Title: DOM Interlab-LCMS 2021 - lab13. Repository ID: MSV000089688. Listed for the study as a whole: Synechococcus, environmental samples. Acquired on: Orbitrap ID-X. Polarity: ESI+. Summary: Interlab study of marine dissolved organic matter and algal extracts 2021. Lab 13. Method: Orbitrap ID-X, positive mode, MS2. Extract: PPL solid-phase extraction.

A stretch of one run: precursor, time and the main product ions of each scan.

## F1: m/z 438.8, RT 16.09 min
89.1 (21)  90.2 (4)  133.2 (17)
173.5 (5)  239.4 (29)  240.4 (17)
357.5 (100)  358.5 (26)  398.6 (41)
399.6 (11)

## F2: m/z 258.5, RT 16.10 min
57.1 (4)  58.1 (52)  62.1 (9)
81.0 (54)  91.1 (15)  173.5 (11)
182.7 (3)  240.5 (5)  258.5 (4)
258.5 (100)

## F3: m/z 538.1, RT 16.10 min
281.6 (36)  282.6 (100)  283.6 (21)
299.6 (40)  300.6 (9)  538.1 (29)

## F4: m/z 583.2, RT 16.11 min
173.5 (3)  281.6 (37)  282.6 (100)
283.6 (21)  299.6 (46)  300.6 (10)
538.1 (72)  539.1 (40)

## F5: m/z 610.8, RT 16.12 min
221.3 (20)  239.3 (21)  282.6 (44)
285.3 (28)  299.4 (25)  299.6 (20)
310.6 (34)  355.4 (100)  356.4 (30)
566.1 (66)

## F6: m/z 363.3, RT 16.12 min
89.1 (11)  91.1 (100)  133.2 (7)
151.2 (4)  159.1 (52)  173.5 (3)
195.3 (7)  200.2 (3)  227.2 (19)

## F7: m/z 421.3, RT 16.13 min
81.0 (74)  89.1 (7)  91.1 (86)
133.2 (6)  146.8 (4)  159.1 (55)
173.5 (5)  217.1 (100)  227.2 (71)
239.4 (9)

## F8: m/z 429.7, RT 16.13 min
91.1 (3)  123.4 (2)  133.2 (2)
173.5 (13)  173.5 (13)  310.6 (3)
311.6 (19)  388.7 (4)  429.7 (100)
429.8 (3)

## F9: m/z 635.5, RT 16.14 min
91.1 (30)  159.1 (42)  173.5 (6)
227.2 (100)  228.2 (3)  295.2 (8)
363.3 (23)  431.3 (12)  456.1 (3)
523.5 (3)

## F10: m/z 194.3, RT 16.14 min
58.1 (29)  107.2 (13)  135.2 (99)
173.5 (3)  173.5 (11)  176.2 (4)
194.3 (100)  194.3 (2)

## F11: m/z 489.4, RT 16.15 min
81.0 (50)  91.1 (65)  159.1 (56)
173.5 (35)  173.5 (10)  181.9 (4)
217.1 (100)  227.2 (91)  353.2 (12)
432.8 (5)

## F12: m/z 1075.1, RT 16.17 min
281.6 (30)  282.6 (100)  282.6 (13)
283.6 (24)  299.6 (34)  300.6 (13)
538.1 (42)  539.1 (45)  881.4 (6)
882.4 (5)

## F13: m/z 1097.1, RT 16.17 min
173.5 (10)  246.5 (3)  395.2 (3)
474.4 (4)  497.2 (3)  560.1 (64)
561.1 (100)  562.1 (51)  716.1 (3)
931.3 (4)

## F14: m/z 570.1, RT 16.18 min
89.1 (69)  133.2 (61)  173.5 (11)
177.3 (20)  282.6 (22)  283.6 (23)
300.6 (12)  371.6 (100)  539.1 (37)
540.1 (12)

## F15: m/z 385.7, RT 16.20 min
146.9 (7)  173.5 (8)  201.2 (6)
324.6 (86)  324.7 (7)  325.7 (6)
339.7 (8)  385.6 (9)  385.7 (100)
385.8 (13)

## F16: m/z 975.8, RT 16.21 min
173.5 (11)  173.5 (22)  227.2 (16)
280.5 (4)  431.3 (6)  583.8 (23)
637.9 (4)  840.3 (100)  841.3 (13)
908.4 (8)

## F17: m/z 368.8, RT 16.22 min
91.1 (1)  173.5 (3)  266.9 (1)
324.6 (31)  368.8 (100)

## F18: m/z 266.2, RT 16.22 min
63.0 (61)  86.1 (7)  91.1 (23)
100.2 (4)  130.1 (100)  143.3 (4)
146.8 (5)  210.4 (8)  225.4 (32)
266.5 (6)

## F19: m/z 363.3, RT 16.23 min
89.1 (7)  91.1 (100)  133.2 (2)
159.1 (48)  173.5 (9)  195.3 (5)
227.2 (28)

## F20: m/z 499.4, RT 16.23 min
91.1 (59)  159.1 (56)  173.5 (4)
227.2 (100)  228.2 (5)  295.2 (4)
363.3 (6)

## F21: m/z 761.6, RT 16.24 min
91.1 (12)  133.2 (11)  159.1 (27)
173.5 (34)  173.5 (16)  217.1 (56)
227.2 (100)  353.2 (43)  363.3 (17)
421.3 (41)

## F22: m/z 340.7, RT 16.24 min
60.1 (5)  99.8 (2)  144.7 (2)
155.3 (2)  173.5 (9)  282.6 (2)
296.6 (7)  327.2 (1)  340.7 (9)
340.7 (100)

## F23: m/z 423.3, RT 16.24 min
83.0 (29)  89.1 (4)  91.1 (29)
133.2 (4)  146.8 (4)  159.1 (14)
173.5 (5)  219.1 (36)  227.2 (29)
423.6 (100)

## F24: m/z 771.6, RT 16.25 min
91.1 (10)  159.1 (30)  173.5 (11)
173.5 (7)  227.2 (100)  295.2 (5)
363.3 (29)  431.3 (28)  499.4 (5)
592.8 (3)

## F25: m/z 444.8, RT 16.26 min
91.1 (11)  128.7 (4)  133.2 (4)
134.7 (5)  146.8 (5)  146.9 (5)
146.9 (4)  173.5 (6)  444.7 (9)
444.8 (100)

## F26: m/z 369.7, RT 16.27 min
81.0 (2)  86.2 (3)  173.5 (5)
173.5 (6)  324.6 (100)  325.7 (22)
369.6 (5)  369.7 (30)  369.8 (72)
369.8 (92)

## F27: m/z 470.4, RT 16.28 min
89.1 (12)  91.1 (28)  130.1 (95)
159.1 (19)  173.5 (42)  198.2 (26)
199.2 (6)  227.2 (28)  266.2 (100)
267.2 (6)

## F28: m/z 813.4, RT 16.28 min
173.5 (30)  239.5 (8)  313.6 (100)
314.6 (66)  315.6 (13)  539.8 (7)
540.8 (16)  552.1 (24)  553.1 (43)
554.1 (19)

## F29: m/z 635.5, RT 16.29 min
91.1 (24)  159.1 (37)  227.2 (100)
228.2 (4)  295.2 (6)  363.3 (22)
431.3 (13)

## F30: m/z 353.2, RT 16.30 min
81.0 (100)  91.1 (86)  159.1 (35)
173.5 (12)  173.5 (72)  217.1 (31)
227.2 (20)  353.5 (10)  353.5 (11)
353.6 (10)

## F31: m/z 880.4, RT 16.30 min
173.5 (23)  173.6 (13)  227.2 (6)
271.3 (8)  329.4 (13)  583.8 (62)
584.8 (40)  623.9 (11)  840.3 (13)
880.4 (100)

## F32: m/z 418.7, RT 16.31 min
111.2 (36)  129.2 (43)  147.2 (23)
149.2 (48)  173.5 (15)  183.3 (19)
201.3 (100)  329.5 (19)  401.6 (70)
402.6 (19)

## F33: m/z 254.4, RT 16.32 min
81.2 (3)  91.1 (6)  164.9 (4)
173.5 (36)  173.5 (7)  193.7 (3)
198.3 (100)  235.0 (4)  254.4 (59)
254.5 (8)

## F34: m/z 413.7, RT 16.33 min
91.1 (23)  95.3 (4)  146.8 (4)
146.9 (6)  159.1 (5)  173.5 (4)
237.1 (5)  308.6 (14)  413.7 (23)
413.7 (100)

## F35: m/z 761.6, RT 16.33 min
91.1 (15)  159.1 (26)  173.5 (61)
217.1 (68)  227.2 (100)  353.2 (30)
421.3 (49)  431.3 (15)  489.4 (13)
721.2 (12)

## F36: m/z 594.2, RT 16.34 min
130.1 (11)  173.5 (28)  266.2 (12)
309.6 (38)  310.6 (100)  310.6 (34)
311.6 (95)  312.6 (8)  327.7 (27)
328.7 (49)

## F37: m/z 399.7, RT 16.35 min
64.0 (3)  73.5 (3)  105.7 (3)
143.7 (3)  173.5 (15)  311.6 (3)
358.5 (6)  399.6 (19)  399.7 (9)
399.7 (100)

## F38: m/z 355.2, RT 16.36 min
83.0 (13)  91.1 (12)  159.1 (4)
173.5 (7)  219.1 (7)  227.2 (3)
309.2 (4)  324.6 (4)  355.6 (10)
355.6 (100)

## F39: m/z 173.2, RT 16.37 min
72.2 (7)  91.1 (16)  100.2 (21)
128.3 (18)  146.9 (5)  146.9 (5)
162.0 (5)  170.9 (5)  173.2 (100)
173.5 (9)

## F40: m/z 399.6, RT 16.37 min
143.1 (3)  173.5 (10)  173.5 (5)
341.1 (3)  345.0 (3)  358.5 (5)
399.6 (23)  399.7 (8)  399.7 (100)
399.7 (4)

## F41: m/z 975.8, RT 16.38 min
159.1 (10)  173.5 (22)  173.5 (23)
227.2 (30)  363.3 (11)  431.3 (10)
583.8 (24)  840.3 (100)  841.3 (12)
908.4 (9)

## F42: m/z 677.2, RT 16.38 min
173.5 (59)  216.4 (13)  266.5 (23)
284.6 (28)  482.9 (100)  483.9 (40)
501.0 (67)  502.0 (25)  637.1 (25)
677.2 (25)

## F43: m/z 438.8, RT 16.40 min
89.1 (48)  133.2 (41)  151.2 (4)
173.5 (4)  177.3 (8)  195.3 (4)
239.4 (100)  240.4 (7)  357.5 (60)
421.8 (5)

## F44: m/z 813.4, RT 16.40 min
95.2 (4)  173.5 (10)  239.5 (7)
313.6 (100)  314.6 (26)  465.7 (4)
539.8 (17)  540.8 (7)  552.1 (31)
553.1 (25)

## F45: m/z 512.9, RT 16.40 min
89.1 (87)  133.2 (74)  173.5 (9)
173.5 (15)  177.3 (23)  283.5 (14)
327.5 (100)  328.5 (20)  495.9 (10)
512.9 (11)

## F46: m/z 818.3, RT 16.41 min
173.5 (6)  217.1 (11)  227.2 (10)
353.2 (5)  353.6 (16)  579.9 (14)
580.9 (5)  592.1 (100)  593.1 (76)
818.3 (37)

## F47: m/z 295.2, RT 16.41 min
65.0 (2)  66.7 (3)  91.1 (100)
133.6 (2)  159.1 (43)  167.0 (2)
173.5 (21)  193.6 (2)  227.2 (6)
229.9 (2)

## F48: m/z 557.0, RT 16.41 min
81.0 (32)  89.1 (69)  91.1 (38)
133.2 (61)  159.1 (37)  177.3 (19)
217.1 (94)  227.2 (100)  353.2 (33)
371.6 (65)

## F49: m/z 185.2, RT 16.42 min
62.0 (13)  117.1 (47)  118.1 (51)
121.1 (35)  140.1 (100)  141.1 (93)
144.1 (69)  145.1 (21)  173.5 (10)
181.2 (9)

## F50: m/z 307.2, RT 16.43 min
63.0 (43)  91.1 (44)  130.1 (100)
171.2 (3)  173.5 (5)  173.5 (13)
198.2 (11)  248.7 (3)  307.5 (3)
307.5 (5)

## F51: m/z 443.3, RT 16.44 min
91.1 (100)  130.1 (24)  159.1 (32)
173.5 (20)  173.5 (51)  227.2 (19)
239.1 (21)  261.1 (14)  266.2 (10)
307.2 (23)

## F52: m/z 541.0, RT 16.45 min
89.1 (69)  133.2 (70)  173.5 (13)
177.3 (18)  201.2 (22)  284.6 (14)
327.5 (100)  328.5 (24)  541.0 (13)
541.1 (20)

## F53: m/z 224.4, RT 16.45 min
93.2 (35)  114.1 (100)  142.1 (52)
155.1 (20)  156.1 (20)  160.1 (19)
165.2 (21)  183.2 (19)  201.2 (15)
224.4 (54)

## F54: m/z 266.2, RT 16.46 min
63.0 (64)  91.1 (18)  100.2 (8)
130.1 (100)  171.2 (4)  173.5 (23)
185.1 (5)  210.4 (4)  225.4 (35)
266.5 (4)

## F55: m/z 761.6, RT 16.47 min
91.1 (15)  133.2 (12)  159.1 (33)
173.5 (61)  217.1 (72)  227.2 (100)
353.2 (41)  363.3 (12)  421.3 (59)
721.2 (56)

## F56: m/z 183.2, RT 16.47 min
57.0 (5)  60.0 (28)  101.1 (32)
114.1 (27)  119.1 (100)  129.1 (4)
132.1 (5)  142.1 (5)  142.1 (83)
155.1 (6)

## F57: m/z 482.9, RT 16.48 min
89.1 (63)  130.2 (6)  133.2 (50)
177.3 (15)  195.3 (3)  239.4 (5)
283.5 (100)  284.5 (13)  465.8 (8)
482.9 (5)

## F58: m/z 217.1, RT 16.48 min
54.5 (2)  54.7 (2)  64.1 (2)
81.0 (91)  91.1 (17)  97.3 (2)
110.8 (2)  130.1 (2)  135.1 (4)
217.3 (100)

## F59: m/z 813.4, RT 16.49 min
95.2 (4)  109.2 (4)  191.2 (4)
239.5 (9)  313.6 (100)  314.6 (25)
539.8 (13)  540.8 (7)  552.1 (35)
553.1 (25)

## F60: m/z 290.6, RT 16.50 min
57.1 (8)  74.1 (7)  88.2 (10)
103.5 (7)  146.8 (7)  173.5 (20)
228.5 (17)  242.5 (33)  267.3 (10)
290.6 (100)

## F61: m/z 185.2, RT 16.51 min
62.0 (10)  117.1 (52)  118.1 (59)
121.1 (25)  140.1 (88)  141.1 (100)
144.1 (56)  145.1 (12)  173.5 (11)
185.2 (10)

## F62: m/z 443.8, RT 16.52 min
73.1 (2)  78.5 (2)  89.8 (2)
91.1 (11)  159.1 (3)  168.1 (2)
173.5 (8)  258.2 (2)  443.7 (3)
443.8 (100)

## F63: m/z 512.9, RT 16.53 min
89.1 (78)  91.1 (20)  133.2 (84)
173.5 (22)  177.3 (25)  227.2 (12)
283.5 (13)  327.5 (100)  328.5 (21)
512.9 (16)

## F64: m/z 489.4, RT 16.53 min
81.0 (59)  89.1 (8)  91.1 (78)
133.2 (5)  159.1 (54)  173.5 (30)
217.1 (94)  227.2 (100)  297.6 (10)
353.2 (8)

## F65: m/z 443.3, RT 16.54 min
91.1 (100)  130.1 (8)  146.9 (4)
159.1 (48)  173.5 (5)  217.1 (6)
227.2 (28)  239.1 (25)  261.1 (15)
307.2 (31)

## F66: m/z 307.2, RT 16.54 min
63.0 (40)  91.1 (100)  130.1 (92)
171.2 (4)  173.5 (8)  185.1 (3)
198.2 (10)  239.1 (6)  266.4 (3)
307.5 (4)

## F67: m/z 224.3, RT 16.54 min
93.2 (36)  114.1 (100)  142.1 (55)
155.1 (19)  156.1 (24)  160.1 (17)
165.2 (24)  183.2 (21)  201.2 (22)
224.4 (60)

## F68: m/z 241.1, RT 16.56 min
57.1 (3)  64.8 (3)  65.0 (15)
80.1 (4)  91.1 (100)  159.1 (26)
173.5 (25)  180.7 (3)  200.4 (4)
200.4 (18)

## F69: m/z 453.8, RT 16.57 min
89.1 (64)  91.1 (12)  101.2 (9)
133.2 (60)  134.2 (9)  173.5 (20)
239.4 (100)  240.4 (37)  371.5 (75)
372.5 (14)

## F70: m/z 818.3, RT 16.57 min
173.5 (20)  217.1 (11)  227.2 (5)
353.6 (21)  354.6 (5)  579.9 (14)
580.9 (9)  592.1 (100)  593.1 (78)
818.3 (38)

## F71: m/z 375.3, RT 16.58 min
91.1 (100)  130.1 (14)  159.1 (19)
173.5 (16)  173.5 (9)  217.1 (5)
239.1 (20)  261.1 (9)  271.1 (8)
307.2 (7)

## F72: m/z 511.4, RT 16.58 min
81.0 (8)  89.1 (9)  91.1 (100)
130.1 (10)  133.2 (7)  159.1 (54)
227.2 (43)  239.1 (26)  261.1 (14)
307.2 (67)

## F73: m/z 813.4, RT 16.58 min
173.5 (8)  173.5 (12)  239.5 (6)
313.6 (100)  314.6 (32)  465.7 (6)
539.8 (16)  540.8 (7)  552.1 (42)
553.1 (32)

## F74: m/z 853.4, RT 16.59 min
173.5 (11)  183.3 (9)  251.5 (10)
279.5 (19)  313.6 (54)  314.6 (23)
353.6 (28)  354.6 (15)  592.1 (97)
593.1 (100)

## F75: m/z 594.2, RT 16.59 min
89.1 (10)  91.1 (4)  133.2 (5)
173.5 (21)  309.6 (33)  310.6 (100)
311.6 (20)  327.7 (26)  328.7 (7)
594.2 (38)

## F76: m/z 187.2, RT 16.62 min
88.1 (31)  119.1 (50)  120.1 (63)
122.1 (19)  123.1 (23)  142.1 (93)
143.1 (100)  145.1 (39)  146.1 (33)
173.5 (27)

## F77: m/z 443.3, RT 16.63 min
91.1 (100)  130.1 (4)  159.1 (35)
173.5 (10)  173.5 (3)  217.1 (5)
227.2 (20)  239.1 (23)  261.1 (15)
307.2 (25)

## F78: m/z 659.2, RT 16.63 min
89.1 (100)  91.1 (21)  133.2 (91)
159.1 (12)  177.3 (28)  227.2 (17)
307.2 (24)  459.7 (71)  460.7 (18)
659.2 (41)

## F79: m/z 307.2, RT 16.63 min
63.0 (15)  91.1 (100)  130.1 (36)
159.1 (3)  173.5 (6)  173.5 (11)
239.1 (5)  307.5 (3)

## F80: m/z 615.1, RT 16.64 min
89.1 (100)  133.2 (87)  173.5 (6)
173.5 (21)  177.3 (28)  217.1 (10)
327.5 (6)  415.7 (78)  416.7 (17)
615.1 (34)

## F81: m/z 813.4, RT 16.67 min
173.5 (46)  173.5 (10)  239.5 (9)
313.6 (100)  314.6 (63)  315.6 (16)
540.8 (11)  552.1 (26)  553.1 (61)
554.1 (17)

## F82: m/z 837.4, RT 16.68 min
95.2 (11)  173.5 (66)  313.6 (100)
314.6 (30)  337.6 (40)  338.6 (15)
576.1 (32)  577.1 (29)  593.1 (14)
594.1 (12)

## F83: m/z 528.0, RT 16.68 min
89.1 (100)  91.1 (13)  130.1 (14)
133.2 (98)  134.2 (17)  173.5 (14)
177.3 (24)  266.2 (12)  327.5 (57)
328.5 (42)

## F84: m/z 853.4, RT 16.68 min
153.3 (7)  183.3 (9)  261.5 (6)
279.5 (20)  313.6 (66)  314.6 (23)
353.6 (29)  354.6 (9)  592.1 (96)
593.1 (100)

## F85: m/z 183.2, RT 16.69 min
57.0 (3)  60.0 (28)  101.1 (30)
114.1 (21)  119.1 (100)  129.1 (5)
132.1 (3)  142.1 (3)  142.1 (74)
155.1 (4)

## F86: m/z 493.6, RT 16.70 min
91.1 (20)  357.5 (100)  358.5 (28)
407.5 (13)  412.5 (24)  425.6 (33)
429.6 (31)  430.6 (31)  452.6 (26)
453.6 (21)

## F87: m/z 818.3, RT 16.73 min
173.5 (11)  173.5 (25)  254.2 (5)
336.3 (5)  353.6 (14)  579.9 (15)
580.9 (8)  592.1 (100)  593.1 (84)
818.3 (47)

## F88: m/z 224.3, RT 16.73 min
93.2 (33)  114.1 (100)  132.1 (16)
142.1 (55)  155.1 (21)  156.1 (20)
160.1 (20)  165.2 (20)  183.2 (17)
224.4 (57)

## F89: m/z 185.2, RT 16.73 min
62.0 (14)  99.1 (8)  117.1 (58)
118.1 (71)  121.1 (25)  140.1 (97)
141.1 (100)  144.1 (60)  173.5 (14)
185.2 (14)

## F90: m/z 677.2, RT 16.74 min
173.5 (23)  216.4 (11)  266.5 (17)
284.6 (22)  464.9 (8)  482.9 (100)
483.9 (41)  501.0 (62)  502.0 (23)
637.1 (10)

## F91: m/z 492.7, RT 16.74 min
218.3 (16)  357.5 (67)  398.6 (26)
423.6 (31)  425.6 (34)  428.6 (33)
446.6 (49)  451.6 (100)  452.6 (25)
492.7 (48)

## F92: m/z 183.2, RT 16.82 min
60.0 (21)  101.1 (4)  114.1 (14)
119.1 (50)  132.1 (5)  142.1 (100)
155.1 (12)  173.5 (3)  183.2 (3)
183.2 (7)

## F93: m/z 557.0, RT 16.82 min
89.1 (100)  133.2 (76)  173.5 (38)
177.3 (23)  217.1 (15)  227.2 (17)
371.6 (95)  372.6 (24)  540.0 (11)
557.0 (20)

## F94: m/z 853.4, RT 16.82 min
153.3 (9)  173.5 (8)  183.3 (7)
279.5 (19)  313.6 (61)  314.6 (20)
353.6 (29)  354.6 (12)  592.1 (88)
593.1 (100)

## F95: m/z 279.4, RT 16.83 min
91.1 (4)  149.2 (3)  173.5 (2)
201.2 (11)  219.3 (41)  220.3 (1)
279.4 (100)  279.4 (1)

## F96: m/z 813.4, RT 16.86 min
95.2 (5)  173.5 (3)  239.5 (8)
313.6 (100)  314.6 (28)  465.7 (5)
539.8 (14)  540.8 (8)  552.1 (40)
553.1 (29)

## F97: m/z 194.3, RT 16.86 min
58.1 (22)  107.2 (13)  112.1 (7)
112.1 (3)  113.1 (4)  135.2 (100)
135.2 (3)  173.5 (3)  173.5 (3)
194.3 (100)

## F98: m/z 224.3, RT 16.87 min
93.2 (43)  114.1 (100)  132.1 (31)
142.1 (33)  155.1 (92)  160.1 (29)
179.2 (30)  183.2 (70)  201.2 (28)
224.4 (65)

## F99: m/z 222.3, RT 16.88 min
58.1 (55)  112.1 (57)  113.1 (61)
119.2 (51)  140.1 (25)  141.1 (47)
159.1 (29)  163.2 (29)  178.3 (43)
222.3 (100)

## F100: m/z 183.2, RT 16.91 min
60.0 (22)  73.0 (4)  114.1 (20)
119.1 (48)  132.1 (6)  142.1 (100)
155.1 (18)  173.5 (4)  183.2 (4)
183.2 (7)
